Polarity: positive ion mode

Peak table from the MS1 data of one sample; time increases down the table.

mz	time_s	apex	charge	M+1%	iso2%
142.965	3	1.2e1	-	-	-
102.091	3	8.1e0	-	-	-
146.936	5	7.1e0	-	-	-
241.884	8	1.1e1	-	-	-
140.966	8	6.1e0	-	-	-
112.959	9	1.3e1	-	-	-
139.969	9	1.3e1	-	-	-
156.968	9	1.0e1	-	-	-
117.935	9	9.1e0	-	-	-
143.961	10	2.5e1	-	-	-
114.971	11	1.2e1	-	-	-
107.952	12	6.1e0	-	-	-
158.007	12	7.1e0	-	-	-
102.092	12	6.1e0	-	-	-
118.944	16	8.1e0	-	-	-
236.943	17	9.1e0	-	-	-
145.958	17	8.8e0	-	-	-
114.969	18	1.2e1	-	-	-
115.961	18	6.1e0	-	-	-
159.968	19	1.2e1	-	-	-
303.880	20	1.0e1	-	-	-
102.090	20	7.1e0	-	-	-
112.955	20	8.1e0	-	-	-
135.947	21	7.1e0	-	-	-
195.915	21	6.8e0	-	-	-
128.951	22	3.6e1	-	-	-
184.989	22	7.1e0	-	-	-
149.956	23	5.1e0	-	-	-
130.965	24	3.2e1	-	-	-
186.962	24	2.5e1	-	-	-
118.946	24	7.1e0	-	-	-
145.933	25	2.2e1	-	-	-
158.006	25	8.5e0	-	-	-
258.883	27	1.2e1	-	-	-
114.972	27	8.1e0	-	-	-
135.944	28	1.4e1	-	-	-
107.950	28	1.0e1	-	-	-
303.875	28	6.1e0	-	-	-
130.006	29	6.1e0	-	-	-
159.971	31	1.3e1	-	-	-
236.937	31	7.1e0	-	-	-
113.964	33	4.0e1	-	-	-
163.954	33	5.1e0	-	-	-
156.977	34	6.1e0	-	-	-
117.936	35	1.6e1	-	-	-
130.969	36	4.5e1	-	-	-
145.933	36	2.8e1	-	-	-
135.941	37	8.0e0	-	-	-
140.970	38	7.1e0	-	-	-
102.092	39	6.1e0	-	-	-
146.170	42	4.1e1	-	-	-
123.043	42	4.0e1	-	-	-
300.903	42	4.0e1	-	-	-
900.786	42	2.5e1	-	-	-
116.989	42	2.1e1	-	-	-
124.042	42	9.6e0	-	-	-
263.937	43	4.7e1	-	-	-
755.859	43	4.5e1	-	-	-
583.900	43	3.5e1	-	-	-
149.958	43	3.1e1	-	-	-
105.004	43	2.6e1	-	-	-
783.833	43	2.3e1	-	-	-
901.802	43	1.9e1	-	-	-
157.023	43	5.1e0	-	-	-
450.909	43	4.5e1	-	-	-
243.016	43	4.4e1	-	-	-
785.810	43	4.1e1	-	-	-
152.040	43	3.7e1	-	-	-
870.833	43	3.6e1	-	-	-
110.310	43	2.1e1	-	-	-
156.019	43	1.8e1	-	-	-
115.990	43	1.6e1	-	-	-
452.902	44	4.0e1	-	-	-
242.007	44	3.2e1	-	-	-
454.890	44	2.3e1	-	-	-
482.859	44	1.9e1	-	-	-
416.884	44	3.6e1	-	-	-
105.968	44	1.9e1	-	-	-
134.051	50	3.9e1	-	-	-
388.901	52	3.5e1	-	-	-
118.087	52	2.8e1	-	-	-
176.894	53	2.3e1	-	-	-
264.024	55	4.5e1	-	-	-
337.092	56	4.7e1	-	-	-
152.060	56	3.8e1	-	-	-
115.042	56	3.1e1	-	-	-
305.146	56	2.6e1	-	-	-
120.069	56	2.4e1	-	-	-
189.042	56	2.0e1	-	-	-
134.048	56	4.3e1	-	-	-
396.040	56	3.8e1	-	-	-
541.138	56	2.9e1	-	-	-
304.156	56	1.8e1	-	-	-
837.146	57	3.3e1	-	-	-
1239.199	58	4.5e1	-	-	-
499.120	58	3.2e1	-	-	-
601.081	58	2.3e1	-	-	-
519.006	58	3.7e1	-	-	-
113.027	58	2.2e1	-	-	-
143.038	58	1.8e1	-	-	-
337.080	58	1.4e1	-	-	-
759.008	59	2.9e1	-	-	-
490.177	59	3.8e1	-	-	-
416.879	59	2.9e1	-	-	-
212.851	59	1.5e1	-	-	-
314.981	59	1.1e1	-	-	-
189.041	60	9.1e0	-	-	-
457.008	60	2.6e1	-	-	-
897.084	61	3.6e1	-	-	-
165.056	61	2.2e1	-	-	-
495.008	61	2.0e1	-	-	-
979.051	61	1.1e1	-	-	-
112.898	61	1.1e1	-	-	-
805.198	62	2.5e1	-	-	-
247.042	62	3.4e1	-	-	-
476.165	62	3.2e1	-	-	-
738.160	62	3.2e1	-	-	-
509.026	62	1.9e1	-	-	-
455.119	62	1.2e1	-	-	-
561.066	62	8.1e0	-	-	-
871.045	63	1.0e1	-	-	-
489.206	63	4.1e1	-	-	-
325.114	63	1.7e1	-	-	-
105.116	63	1.2e1	-	-	-
433.022	64	2.2e1	-	-	-
576.112	64	1.2e1	-	-	-
147.080	64	4.4e1	-	-	-
275.996	64	3.1e1	-	-	-
463.060	64	1.4e1	-	-	-
123.045	65	2.0e1	-	-	-
968.220	65	5.1e0	-	-	-
147.076	65	3.8e1	-	-	-
265.017	65	2.2e1	-	-	-
189.038	65	1.4e1	-	-	-
264.027	66	3.1e1	-	-	-
157.017	66	1.8e1	-	-	-
102.055	66	1.6e1	-	-	-
113.966	66	1.2e1	-	-	-
128.953	66	8.4e0	-	-	-
134.046	67	1.6e1	-	-	-
315.931	67	8.1e0	-	-	-
205.956	67	1.8e1	-	-	-
384.086	67	1.3e1	-	-	-
306.006	67	1.2e1	-	-	-
165.056	68	1.9e1	-	-	-
138.059	68	6.1e0	-	-	-
133.059	69	4.6e1	-	-	-
530.065	69	7.1e0	-	-	-
110.007	69	9.1e0	-	-	-
145.050	70	1.4e1	-	-	-
230.991	70	3.3e1	-	-	-
486.061	70	1.3e1	-	-	-
631.161	70	9.0e0	-	-	-
131.052	71	8.1e0	-	-	-
129.020	72	2.3e1	-	-	-
120.071	72	7.3e0	-	-	-
147.079	73	4.4e1	-	-	-
362.999	73	2.8e1	-	-	-
127.043	74	2.6e1	-	-	-
113.968	74	1.6e1	-	-	-
150.061	74	1.5e1	-	-	-
545.144	74	8.6e0	-	-	-
652.228	74	8.1e0	-	-	-
193.940	74	6.1e0	-	-	-
175.122	74	1.0e1	-	-	-
230.998	75	2.7e1	-	-	-
264.017	75	1.5e1	-	-	-
145.055	75	1.0e1	-	-	-
110.008	75	8.5e0	-	-	-
133.063	75	2.3e1	-	-	-
588.065	75	1.4e1	-	-	-
116.072	75	7.1e0	-	-	-
129.024	77	2.6e1	-	-	-
489.199	77	1.6e1	-	-	-
158.964	78	1.7e1	-	-	-
545.073	78	1.1e1	-	-	-
127.039	78	2.4e1	-	-	-
407.014	78	7.6e0	-	-	-
383.082	79	3.8e1	-	-	-
139.003	79	1.4e1	-	-	-
152.058	79	4.7e1	-	-	-
143.963	79	1.0e1	-	-	-
145.969	79	8.8e0	-	-	-
366.115	79	7.1e0	-	-	-
201.961	79	7.1e0	-	-	-
173.972	79	6.1e0	-	-	-
136.063	80	4.5e1	-	-	-
189.041	80	2.4e1	-	-	-
744.089	80	1.2e1	-	-	-
101.022	80	1.2e1	-	-	-
588.087	80	8.1e0	-	-	-
187.017	81	9.1e0	-	-	-
129.019	81	3.7e1	-	-	-
453.958	82	9.4e0	-	-	-
130.970	82	1.4e1	-	-	-
263.961	82	7.1e0	-	-	-
123.047	83	1.9e1	-	-	-
261.060	83	1.6e1	-	-	-
136.061	83	6.1e0	-	-	-
263.023	84	4.2e1	-	-	-
130.050	84	3.4e1	-	-	-
134.045	84	2.0e1	-	-	-
191.023	84	9.8e0	-	-	-
113.030	84	2.3e1	-	-	-
104.057	85	3.0e1	-	-	-
268.969	85	1.1e1	-	-	-
186.963	85	5.8e0	-	-	-
369.968	86	1.7e1	-	-	-
601.054	86	9.1e0	-	-	-
165.057	86	2.5e1	-	-	-
191.016	86	1.1e1	-	-	-
148.061	87	3.4e1	-	-	-
113.963	87	1.6e1	-	-	-
431.968	87	2.2e1	-	-	-
101.022	87	6.1e0	-	-	-
463.997	88	1.7e1	-	-	-
382.025	88	1.1e1	-	-	-
118.085	88	1.0e1	-	-	-
317.984	88	8.1e0	-	-	-
137.044	88	1.1e1	-	-	-
125.024	89	4.1e1	-	-	-
185.008	89	3.6e1	-	-	-
189.038	89	1.4e1	-	-	-
141.018	90	4.4e1	-	-	-
244.997	90	2.9e1	-	-	-
187.028	90	1.8e1	-	-	-
426.011	90	1.4e1	-	-	-
114.975	90	7.1e0	-	-	-
247.137	91	1.6e1	-	-	-
116.073	91	1.1e1	-	-	-
436.984	91	9.1e0	-	-	-
116.039	91	6.0e0	-	-	-
440.987	91	4.2e1	-	-	-
147.031	91	3.1e1	-	-	-
189.132	91	1.6e1	-	-	-
435.971	91	1.4e1	-	-	-
874.943	91	1.1e1	-	-	-
111.010	92	4.6e1	-	-	-
391.980	92	1.9e1	-	-	-
314.975	92	1.6e1	-	-	-
347.975	92	1.5e1	-	-	-
420.987	92	7.9e0	-	-	-
263.960	92	2.3e1	-	-	-
201.961	92	2.3e1	-	-	-
104.110	93	2.4e1	-	-	-
264.960	93	7.1e0	-	-	-
145.973	93	5.1e0	-	-	-
277.030	93	2.8e1	-	-	-
127.039	93	1.3e1	-	-	-
143.954	94	1.3e1	-	-	-
675.203	94	1.0e1	-	-	-
123.046	94	3.1e1	-	-	-
130.969	94	1.9e1	-	-	-
673.179	95	4.5e1	-	-	-
568.141	95	1.7e1	-	-	-
115.040	95	1.2e1	-	-	-
185.959	95	7.1e0	-	-	-
379.966	95	5.1e0	-	-	-
259.969	95	8.1e0	-	-	-
139.963	96	5.1e0	-	-	-
143.960	96	1.1e1	-	-	-
383.092	96	6.1e0	-	-	-
130.972	97	2.2e1	-	-	-
382.078	97	8.1e0	-	-	-
102.092	97	6.1e0	-	-	-
211.967	98	1.2e1	-	-	-
247.040	98	7.1e0	-	-	-
130.051	98	4.7e1	1	7	-
128.950	99	2.3e1	-	-	-
524.200	99	1.2e1	-	-	-
116.065	99	6.3e0	-	-	-
127.047	100	1.4e1	-	-	-
227.973	100	9.1e0	-	-	-
190.081	101	9.1e0	-	-	-
193.929	101	6.1e0	-	-	-
113.030	102	7.1e0	-	-	-
128.955	103	2.9e1	-	-	-
189.041	103	8.0e0	-	-	-
139.009	103	1.9e1	-	-	-
187.117	103	5.1e0	-	-	-
127.037	104	1.2e1	-	-	-
330.071	104	1.0e1	-	-	-
383.084	104	5.1e0	-	-	-
145.937	104	2.0e1	-	-	-
186.962	104	1.1e1	-	-	-
117.940	104	9.1e0	-	-	-
143.032	105	1.1e1	-	-	-
115.966	105	6.7e0	-	-	-
143.963	106	1.7e1	-	-	-
348.077	106	2.7e1	-	-	-
113.967	106	1.8e1	-	-	-
275.987	106	6.5e0	-	-	-
116.073	106	6.1e0	-	-	-
102.058	108	8.1e0	-	-	-
539.133	109	1.8e1	-	-	-
172.062	109	1.4e1	-	-	-
186.963	109	1.4e1	-	-	-
116.073	109	6.1e0	-	-	-
169.018	109	2.3e1	-	-	-
333.149	109	1.6e1	-	-	-
516.118	109	9.1e0	-	-	-
141.016	109	8.1e0	-	-	-
113.970	110	2.9e1	-	-	-
130.970	110	2.5e1	-	-	-
143.958	110	8.1e0	-	-	-
148.058	111	1.9e1	-	-	-
102.032	112	9.3e0	-	-	-
143.964	112	9.2e0	-	-	-
102.088	112	5.1e0	-	-	-
666.069	112	3.3e1	-	-	-
290.982	112	2.7e1	-	-	-
334.057	112	6.1e0	-	-	-
666.084	113	3.9e1	-	-	-
241.156	113	3.7e1	-	-	-
119.052	113	3.3e1	-	-	-
115.967	113	9.4e0	-	-	-
615.164	113	3.9e1	-	-	-
347.059	113	1.8e1	-	-	-
361.013	113	1.5e1	-	-	-
219.131	114	2.3e1	-	-	-
213.980	114	2.1e1	-	-	-
308.581	114	1.1e1	-	-	-
217.956	114	2.4e1	-	-	-
152.057	114	2.1e1	-	-	-
221.101	114	1.1e1	-	-	-
170.044	115	2.6e1	-	-	-
430.177	115	1.2e1	-	-	-
246.151	115	6.3e0	-	-	-
170.052	115	3.1e1	-	-	-
189.129	115	2.4e1	-	-	-
169.018	116	3.5e1	-	-	-
361.189	116	6.1e0	-	-	-
474.232	117	1.3e1	-	-	-
121.067	119	2.4e1	-	-	-
418.980	119	5.1e0	-	-	-
128.950	119	2.3e1	-	-	-
345.202	119	5.1e0	-	-	-
130.966	120	2.7e1	-	-	-
311.123	120	2.0e1	-	-	-
141.060	121	1.1e1	-	-	-
780.313	121	2.7e1	-	-	-
258.147	121	2.2e1	-	-	-
116.074	122	2.7e1	-	-	-
288.204	122	1.8e1	-	-	-
145.935	122	1.1e1	-	-	-
261.074	122	1.5e1	-	-	-
193.128	122	1.5e1	-	-	-
385.258	122	1.4e1	-	-	-
130.045	124	5.8e0	-	-	-
114.978	124	8.1e0	-	-	-
111.985	124	6.1e0	-	-	-
337.093	124	5.1e0	-	-	-
326.181	125	1.3e1	-	-	-
129.109	125	6.1e0	-	-	-
171.113	125	1.0e1	-	-	-
185.964	126	5.1e0	-	-	-
113.965	127	3.2e1	-	-	-
186.955	127	1.8e1	-	-	-
111.027	128	8.1e0	-	-	-
130.971	128	3.2e1	-	-	-
422.119	129	2.7e1	-	-	-
100.508	129	5.1e0	-	-	-
203.143	130	2.5e1	-	-	-
384.015	130	1.3e1	-	-	-
321.032	130	5.1e0	-	-	-
338.074	130	9.1e0	-	-	-
148.060	130	8.1e0	-	-	-
112.966	130	7.1e0	-	-	-
113.969	131	3.8e1	-	-	-
480.118	131	1.1e1	-	-	-
481.112	131	4.2e1	-	-	-
136.065	131	5.1e0	-	-	-
259.079	132	7.1e0	-	-	-
120.080	132	6.1e0	-	-	-
148.067	133	6.1e0	-	-	-
275.117	134	1.1e1	-	-	-
128.956	135	3.7e1	-	-	-
163.099	135	7.1e0	-	-	-
182.080	135	7.1e0	-	-	-
296.131	136	3.4e1	-	-	-
151.094	136	1.5e1	-	-	-
166.090	136	1.5e1	-	-	-
158.004	136	1.0e1	-	-	-
114.972	136	1.0e1	-	-	-
100.509	137	1.0e1	-	-	-
109.027	138	1.1e1	-	-	-
141.057	138	1.5e1	-	-	-
357.036	138	8.1e0	-	-	-
287.148	138	5.1e0	-	-	-
145.927	139	7.1e0	-	-	-
147.080	139	6.9e0	-	-	-
130.050	140	6.7e0	-	-	-
171.992	140	6.1e0	-	-	-
133.058	140	5.1e0	-	-	-
130.972	141	3.9e1	-	-	-
110.018	141	8.0e0	-	-	-
141.962	142	4.6e1	-	-	-
128.953	142	3.3e1	-	-	-
271.079	142	3.1e1	-	-	-
376.165	142	1.5e1	-	-	-
